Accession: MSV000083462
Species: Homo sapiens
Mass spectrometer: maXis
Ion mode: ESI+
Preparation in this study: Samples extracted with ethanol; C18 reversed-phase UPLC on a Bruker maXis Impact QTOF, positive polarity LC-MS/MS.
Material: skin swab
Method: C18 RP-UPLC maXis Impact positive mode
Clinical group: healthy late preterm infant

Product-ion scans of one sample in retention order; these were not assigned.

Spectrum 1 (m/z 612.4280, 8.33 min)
612.427 100
610.420 2
610.351 3
609.923 2
609.419 3
609.378 2
609.340 2
561.258 2
417.245 2
315.102 3
269.143 3
209.069 2
180.995 2
117.092 2

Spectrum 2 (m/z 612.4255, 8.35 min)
612.428 100
610.429 2
610.343 2
609.926 2
609.431 3
609.352 3
561.251 2
543.250 1
389.260 1
315.106 3
283.275 1
275.037 1
269.142 4
265.131 1

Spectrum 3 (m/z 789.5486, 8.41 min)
789.550 100
787.586 3
787.529 3
786.547 3
551.343 3
477.340 4
476.330 3
475.328 10
451.338 3
445.243 5
365.144 4
338.118 3
337.113 10
310.290 4

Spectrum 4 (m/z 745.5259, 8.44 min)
745.523 100
743.557 2
743.504 3
337.114 2

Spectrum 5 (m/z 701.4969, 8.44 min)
701.497 100
699.484 2
699.430 1
659.316 1
365.145 2
311.296 1
310.292 2
309.289 1

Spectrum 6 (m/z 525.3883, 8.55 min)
525.387 100
523.367 15
522.606 4
522.321 3
151.079 3

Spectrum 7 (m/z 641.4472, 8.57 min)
641.447 100
639.903 1
639.432 2
639.400 2
638.929 1
638.438 1
621.437 1
563.386 1
505.345 1
447.296 1
305.161 1
227.130 1
175.139 1
117.093 1

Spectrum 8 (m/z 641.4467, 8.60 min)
641.446 100
639.896 1
639.431 2
639.385 1
638.440 1
621.436 1
563.390 1
505.345 1
447.299 1
337.113 1
331.217 1
305.169 1
157.109 1
117.093 1

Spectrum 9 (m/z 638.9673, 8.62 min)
637.428 100
637.364 53
635.460 74
635.416 49
621.434 46
505.346 65
447.306 62
331.216 44
325.204 60
309.286 59
175.137 46
117.094 88

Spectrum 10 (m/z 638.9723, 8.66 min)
637.429 75
637.368 100
635.437 45
581.285 76
526.232 39
447.308 59
353.194 54
325.210 43
309.283 43
305.166 46
175.134 41
115.077 43

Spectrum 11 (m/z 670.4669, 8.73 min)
670.467 100
668.527 5
668.425 2
667.532 6
667.421 4
389.253 2
233.180 1
175.138 2
117.092 2

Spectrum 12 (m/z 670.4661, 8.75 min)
670.468 100
668.528 2
668.444 1
667.520 4
667.408 3
621.428 1
505.338 1
389.263 1
337.111 2
186.128 1
175.135 2
157.105 1
117.093 2
115.078 1

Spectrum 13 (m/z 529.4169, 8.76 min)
529.419 100

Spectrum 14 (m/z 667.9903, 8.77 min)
665.499 100
665.442 99
664.486 57
563.389 55
505.333 44
447.306 46
447.279 38
389.256 53
244.168 28
215.149 39
175.142 36
117.093 90

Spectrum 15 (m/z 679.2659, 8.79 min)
366.146 21
365.144 100
338.115 12
337.112 53

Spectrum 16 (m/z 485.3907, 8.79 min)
485.390 100
483.377 6

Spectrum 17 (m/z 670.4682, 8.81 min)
670.468 100
668.522 1
667.525 1
667.413 3
621.436 1
563.389 1
505.340 1
447.301 1
407.215 3
389.258 1
331.217 1
233.181 1
175.138 1
117.091 1

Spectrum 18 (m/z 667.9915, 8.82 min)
665.492 100
665.442 34
664.480 34
563.385 54
505.352 58
448.303 35
447.300 96
407.212 46
389.258 80
331.220 37
233.175 48
175.138 33
157.104 48
117.092 55

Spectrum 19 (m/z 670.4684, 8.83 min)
670.466 100
668.545 1
668.435 1
667.530 1
667.416 2
621.426 1
617.317 1
563.386 1
487.179 1
447.302 1
407.213 3
389.261 2
175.140 1
157.108 1

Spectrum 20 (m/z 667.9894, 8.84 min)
665.494 100
664.474 73
621.433 80
563.389 43
505.358 37
447.298 66
389.267 71
387.252 40
332.223 36
283.274 44
175.136 98
117.091 84

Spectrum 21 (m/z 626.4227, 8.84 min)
626.427 21
624.047 25
623.386 4
623.044 100
541.023 8

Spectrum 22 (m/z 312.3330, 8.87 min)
312.334 100
150.064 6
149.063 55
135.081 5
116.974 5
105.034 26
88.076 12

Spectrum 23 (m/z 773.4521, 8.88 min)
461.337 6
460.335 30
459.332 100
338.117 4
337.112 22

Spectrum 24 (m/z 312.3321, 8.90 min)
312.334 100
310.315 6
149.063 84
139.989 8
135.081 17
128.967 5
118.970 5
116.971 16
105.035 23

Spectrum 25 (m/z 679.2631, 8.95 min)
366.147 23
365.143 100
338.114 12
337.111 52
175.135 5
117.093 10

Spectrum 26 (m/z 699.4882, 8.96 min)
699.487 100
696.459 1
621.409 1
563.387 1
505.342 1
447.301 1
389.256 1
349.191 1
337.108 1
313.201 1
233.177 1
175.133 1
157.106 1
117.093 1

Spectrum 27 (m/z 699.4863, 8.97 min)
699.486 100
697.534 1
697.481 1
621.429 1
563.393 1
505.343 2
448.303 1
447.297 1
390.265 1
389.261 1
371.254 1
337.112 1
175.139 1
117.094 1

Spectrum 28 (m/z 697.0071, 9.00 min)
695.478 51
621.426 47
564.380 44
563.383 29
505.348 97
447.296 96
389.262 98
337.109 31
331.219 49
313.203 34
233.179 35
186.127 33
175.136 100
117.091 71

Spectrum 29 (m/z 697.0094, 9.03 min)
695.486 19
694.465 18
693.464 30
665.606 36
505.342 30
447.297 17
401.359 61
389.260 34
385.340 16
384.333 100
186.126 24
175.135 21
117.091 18
115.078 19

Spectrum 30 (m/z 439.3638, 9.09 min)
439.365 100
301.225 5
287.239 6
233.194 6
233.156 4
149.135 3
149.100 4
137.140 4
135.117 4
133.102 5
123.118 4
121.102 7
109.102 5
107.086 4

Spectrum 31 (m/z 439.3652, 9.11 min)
439.363 100
437.350 8
421.353 5
301.220 6
287.238 9
233.192 6
191.184 6
149.102 8
137.134 4
135.119 7
125.134 4
123.118 5
107.087 4
95.087 5

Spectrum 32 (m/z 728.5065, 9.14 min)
728.507 100
725.639 1
725.493 2
724.977 3
563.391 1
505.338 1
447.287 1
389.253 1
365.144 1
337.112 1
331.211 1
175.138 2
157.106 3
117.093 1

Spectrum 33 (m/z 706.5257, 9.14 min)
704.551 6
703.653 5
703.541 12
702.959 6
385.340 7
366.148 18
365.141 100
337.112 5
175.137 15
157.127 5
137.111 10
117.093 21
115.076 7
108.087 13

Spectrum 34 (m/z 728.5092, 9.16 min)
728.507 100
725.854 1
725.474 1
724.973 1
621.421 1
563.390 1
505.342 2
447.300 1
389.260 2
337.111 1
233.176 1
175.131 1
117.092 2
115.076 1

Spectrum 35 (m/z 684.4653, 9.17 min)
684.464 100
680.951 5
661.459 7
647.646 5
646.646 9
645.640 15
382.391 8
381.392 18
367.144 8
366.145 7
365.143 8
364.371 5
339.112 5
295.011 5

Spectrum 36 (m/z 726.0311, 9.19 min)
724.474 100
724.407 52
723.609 56
723.407 99
679.467 69
621.428 78
563.385 76
505.344 62
447.303 91
389.259 80
313.205 46
175.135 56
157.106 40
117.094 65

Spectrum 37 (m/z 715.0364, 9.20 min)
679.470 49
621.430 59
563.384 60
505.340 69
447.299 100
389.259 75
331.214 22
313.207 22
233.181 33
175.135 55
157.123 28
157.109 27
117.092 84
115.076 24

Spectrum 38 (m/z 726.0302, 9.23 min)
724.468 21
723.404 27
679.472 16
621.426 19
563.386 15
506.336 14
505.347 31
447.298 18
389.259 35
338.110 20
337.111 100
331.218 15
175.134 34
117.093 16

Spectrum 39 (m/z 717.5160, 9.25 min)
680.476 28
679.470 43
621.428 49
563.383 68
505.339 73
447.299 82
389.254 55
331.215 33
313.204 31
233.178 33
186.126 30
175.136 56
117.092 100
115.077 55

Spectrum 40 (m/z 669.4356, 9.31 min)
669.436 100
667.414 18
646.930 6
365.136 8

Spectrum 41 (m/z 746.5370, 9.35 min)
737.515 36
679.467 53
621.427 48
563.380 57
505.341 100
448.304 26
447.300 63
389.259 58
313.203 27
233.179 28
186.126 28
175.135 67
117.092 95
99.081 25

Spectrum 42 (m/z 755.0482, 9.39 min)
737.526 34
679.470 51
621.426 44
563.386 62
505.341 69
447.301 100
389.253 81
331.217 34
313.202 25
233.180 25
186.125 46
175.134 54
157.105 41
117.091 47

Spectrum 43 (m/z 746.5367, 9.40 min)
737.509 34
679.467 47
621.430 60
563.382 77
505.343 88
448.302 25
447.298 100
389.258 79
331.217 32
313.204 26
233.178 28
175.135 54
117.092 79
115.076 27

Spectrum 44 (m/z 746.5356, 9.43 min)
737.513 42
679.464 51
621.423 63
563.383 69
505.342 94
448.304 31
447.298 100
445.282 31
389.256 81
233.178 43
175.136 57
157.104 30
117.092 64
115.076 43

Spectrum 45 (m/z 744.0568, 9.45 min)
742.499 51
737.517 50
679.471 39
621.425 65
563.385 69
505.342 72
447.299 100
389.257 74
313.207 34
186.126 31
175.136 45
157.107 28
117.092 69
115.076 55

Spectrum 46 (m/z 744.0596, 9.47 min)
742.504 100
737.509 23
679.470 32
621.426 29
563.383 40
505.341 40
447.301 47
389.255 34
387.243 18
331.214 17
233.179 24
175.135 48
117.092 43
115.076 27

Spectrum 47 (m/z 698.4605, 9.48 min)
698.460 100
695.536 4
676.457 6
675.460 4
401.357 5
384.332 13
337.108 6

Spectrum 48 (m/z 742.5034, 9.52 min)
742.502 100
737.501 3
679.465 4
621.428 7
563.385 3
505.342 5
503.326 4
448.300 4
447.299 10
389.259 4
175.137 3
157.125 4
115.076 5
99.080 4

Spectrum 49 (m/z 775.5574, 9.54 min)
737.510 32
679.467 61
621.428 57
564.391 27
563.384 61
505.342 81
447.298 100
389.258 80
331.216 32
233.178 35
175.135 43
157.124 27
157.105 29
117.092 66

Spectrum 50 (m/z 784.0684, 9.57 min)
737.516 45
679.464 67
622.426 27
621.426 67
564.389 35
563.379 50
505.341 71
447.299 75
389.258 81
331.209 35
186.127 65
175.136 73
157.126 29
117.092 100

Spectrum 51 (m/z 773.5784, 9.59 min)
737.512 51
679.469 64
621.426 60
563.384 79
505.342 84
447.300 100
389.257 87
331.215 28
233.178 39
186.128 28
175.136 59
157.104 33
117.092 79
115.076 29

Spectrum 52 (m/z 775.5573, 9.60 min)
737.513 44
679.468 60
622.431 26
621.426 58
563.383 78
505.342 100
447.299 100
389.256 86
313.203 30
233.178 29
175.135 61
157.124 36
157.106 33
117.092 93

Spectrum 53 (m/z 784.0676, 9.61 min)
737.505 37
679.465 53
621.433 73
563.384 100
505.343 75
447.295 87
389.258 66
331.213 38
186.127 75
175.134 70
157.104 41
117.092 79
115.076 30
108.088 34

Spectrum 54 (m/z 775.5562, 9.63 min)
737.507 40
679.468 48
621.425 53
563.386 72
505.341 80
447.300 100
389.256 85
331.213 31
233.179 35
186.126 38
175.135 68
157.105 35
117.092 85
115.077 32

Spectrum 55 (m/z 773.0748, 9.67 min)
771.523 100
737.510 25
679.467 32
621.425 38
563.384 38
505.343 42
447.300 48
445.283 17
389.255 41
331.211 19
175.136 25
157.105 22
117.092 46
115.076 24

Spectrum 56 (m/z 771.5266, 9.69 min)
771.525 100
737.514 11
680.473 8
679.471 12
621.422 18
563.384 17
505.340 15
503.326 10
447.296 16
389.257 17
313.204 8
175.135 10
117.092 16
115.076 11

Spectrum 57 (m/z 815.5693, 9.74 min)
815.569 100
795.561 1
737.513 1
679.466 2
621.430 2
563.375 1
505.338 1
447.294 3
389.254 2
338.109 1
337.110 2
186.126 1
175.131 2
117.091 1

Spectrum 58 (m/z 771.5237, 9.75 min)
771.525 100
679.463 9
621.441 5
563.383 5
505.342 6
503.325 7
447.293 9
389.262 4
331.215 4
233.175 5
175.138 7
117.093 7
115.077 5

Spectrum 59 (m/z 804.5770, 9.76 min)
795.551 36
737.509 47
679.468 60
621.425 73
563.383 84
505.341 70
447.299 100
389.255 87
233.179 43
186.127 41
175.135 78
157.123 42
117.091 88
115.076 33

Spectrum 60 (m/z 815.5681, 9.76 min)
815.569 100
795.554 1
737.526 1
679.468 2
621.429 2
563.382 2
506.344 1
505.347 2
447.301 2
389.259 1
337.110 1
186.127 2
157.103 1
117.089 1

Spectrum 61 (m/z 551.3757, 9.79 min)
551.378 100
481.238 4
389.257 6
365.154 5
261.137 6
249.065 7
233.116 5
203.096 5
175.073 4
174.073 9
155.076 6

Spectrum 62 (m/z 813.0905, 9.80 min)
795.555 53
737.503 57
680.478 44
679.464 71
621.424 92
563.383 94
505.344 82
447.297 100
389.260 76
337.113 63
233.180 50
215.145 53
186.127 59
175.137 78

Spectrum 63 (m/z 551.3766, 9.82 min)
551.376 100
549.365 5
423.188 6
389.258 5
365.147 6
307.107 5
261.139 6
249.062 8
247.052 6
232.114 8
204.092 7
203.096 11
175.067 9
174.075 16

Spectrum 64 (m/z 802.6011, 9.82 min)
801.043 44
800.540 40
795.551 37
737.511 52
679.467 65
621.425 63
563.384 83
505.341 100
447.299 87
389.256 65
313.201 31
175.135 57
117.091 68
115.076 34

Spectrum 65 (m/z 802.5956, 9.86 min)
801.044 100
800.543 94
795.548 32
737.505 41
679.464 33
621.427 44
563.382 53
505.341 62
447.299 70
389.256 56
175.136 45
157.123 35
117.092 59
115.077 29

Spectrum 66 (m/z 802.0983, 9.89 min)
800.547 100
737.511 18
679.464 25
621.424 26
563.381 28
505.341 30
447.297 33
389.254 31
233.177 21
186.127 14
175.135 22
157.107 12
117.092 30
115.076 15

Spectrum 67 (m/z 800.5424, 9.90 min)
800.543 100
795.551 10
737.510 16
679.468 24
621.423 13
563.382 20
505.340 17
447.297 21
389.255 17
233.179 14
157.122 10
117.092 25
115.079 10
99.081 14

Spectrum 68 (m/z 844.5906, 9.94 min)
844.590 100
737.518 2
621.422 2
563.379 3
505.342 2
447.300 3
389.256 3
215.146 1
175.137 3
157.111 2
117.090 2

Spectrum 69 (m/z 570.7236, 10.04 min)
570.723 100
563.377 3
539.275 2
447.292 3
423.199 2
365.152 3
249.065 3
247.053 2
233.110 2
232.115 3
209.034 2
204.093 2
203.096 6
174.073 3

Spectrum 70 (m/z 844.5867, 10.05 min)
844.589 100
795.541 2
679.454 1
621.419 3
563.379 1
505.340 2
447.300 1
389.250 1
371.258 1
313.206 2
215.148 1
186.128 1
157.124 2
117.090 1

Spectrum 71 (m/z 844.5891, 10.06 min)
844.589 100
795.539 1
737.512 2
679.461 2
621.434 2
563.385 1
505.349 2
447.285 1
389.256 1
337.107 2
331.214 1
244.170 1
175.136 1
117.091 3

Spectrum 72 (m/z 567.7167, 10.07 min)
565.355 26
467.311 22
327.345 26
310.312 100
282.282 67
261.137 24
232.121 31
204.094 26
203.095 33
174.071 24
155.080 25

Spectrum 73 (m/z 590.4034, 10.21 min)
590.405 100
588.399 1
447.299 2
437.284 1
389.257 2
331.214 1
261.133 1
233.115 1
232.116 2
205.093 1
203.097 3
174.074 2
157.124 1
117.092 2

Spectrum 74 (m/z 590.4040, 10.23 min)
590.405 100
563.380 2
505.341 1
447.294 1
438.296 2
389.255 1
380.250 1
365.149 1
331.216 1
249.064 1
232.117 2
204.093 2
175.070 2
174.074 3

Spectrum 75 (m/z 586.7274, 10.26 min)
558.017 52
505.334 79
467.307 62
448.301 53
447.296 100
410.274 47
409.774 50
389.258 77
380.253 77
261.136 48
233.116 52
232.115 68
203.095 47
174.076 63

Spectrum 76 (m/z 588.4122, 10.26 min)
586.051 51
563.382 30
467.301 25
365.156 30
290.152 28
262.137 42
261.135 43
249.065 30
233.111 28
232.118 100
209.039 25
203.094 63
174.074 81
155.081 32

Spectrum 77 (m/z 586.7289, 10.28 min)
505.337 56
467.820 48
448.304 42
447.299 100
409.772 62
409.275 65
390.261 49
389.253 92
380.758 44
380.250 48
232.116 43
175.137 67
174.073 89
117.093 48

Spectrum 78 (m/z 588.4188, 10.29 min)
558.021 100
447.305 42
331.215 35
261.135 41
232.116 54
203.097 88
175.134 56
174.075 80
155.081 38
117.094 53

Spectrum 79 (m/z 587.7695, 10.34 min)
586.050 24
558.026 67
331.216 28
203.093 27
175.135 76
174.075 39
157.125 32
117.093 100
115.075 28
99.081 26
87.041 35

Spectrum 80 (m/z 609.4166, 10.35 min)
609.415 100
525.354 2
447.293 3
389.251 2
249.068 2
203.094 5
175.135 3
174.075 5
117.092 6
87.041 2

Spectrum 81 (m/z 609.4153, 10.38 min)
609.417 100
563.391 1
505.336 2
467.809 1
447.301 1
342.221 1
261.142 1
249.070 1
233.116 1
203.101 1
175.134 2
174.072 3
155.080 2
117.092 2

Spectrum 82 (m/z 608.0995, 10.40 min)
563.381 66
505.332 44
467.319 33
447.298 43
438.287 31
307.111 30
261.138 58
232.116 50
204.091 43
203.094 42
175.074 41
174.070 38
155.078 100
115.076 39

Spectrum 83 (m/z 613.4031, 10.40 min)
611.087 5
610.755 18
610.419 52
610.085 100
609.750 46
609.412 7

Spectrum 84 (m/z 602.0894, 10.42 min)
563.383 49
505.339 67
496.335 49
467.817 43
467.316 76
447.295 100
438.291 90
409.771 41
409.271 99
389.255 80
380.248 64
371.245 39
351.232 43
331.212 43

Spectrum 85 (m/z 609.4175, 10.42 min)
609.417 100
563.380 2
505.337 1
447.301 2
389.256 2
351.229 1
249.066 2
233.118 1
203.095 1
175.135 1
175.070 1
174.074 2
155.078 1
117.090 1

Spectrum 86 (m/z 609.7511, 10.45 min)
609.751 100
505.342 2
467.312 1
447.295 2
409.775 1
389.255 2
232.117 1
204.094 1
203.094 1
175.132 1
175.069 1
174.071 1
157.106 1
155.081 1

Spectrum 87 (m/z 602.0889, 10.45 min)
505.340 61
496.340 39
467.314 56
447.298 100
438.794 37
438.292 93
409.772 47
409.268 87
389.254 72
380.248 68
371.244 36
351.229 50
175.133 36
117.092 63

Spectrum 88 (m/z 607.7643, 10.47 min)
563.388 36
505.340 65
496.340 40
447.297 87
438.288 35
409.276 39
389.257 45
261.138 37
233.178 36
232.116 100
203.095 73
174.073 60
155.081 47
117.093 64

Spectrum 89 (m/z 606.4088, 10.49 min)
563.377 46
505.340 78
467.312 48
447.296 81
438.291 86
409.778 59
409.267 55
389.256 87
380.253 73
261.141 60
203.096 100
175.136 60
174.071 52
117.092 70

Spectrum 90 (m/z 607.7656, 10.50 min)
563.379 100
539.267 47
505.343 52
447.292 63
409.267 61
389.254 50
351.227 58
261.138 59
249.069 46
232.115 92
203.098 99
174.072 68
117.091 55
99.081 50

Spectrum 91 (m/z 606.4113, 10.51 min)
563.372 70
525.356 54
448.306 50
447.298 100
409.775 71
389.251 89
380.250 64
371.243 82
261.140 57
233.112 62
232.117 53
174.075 84
155.083 56
117.092 83
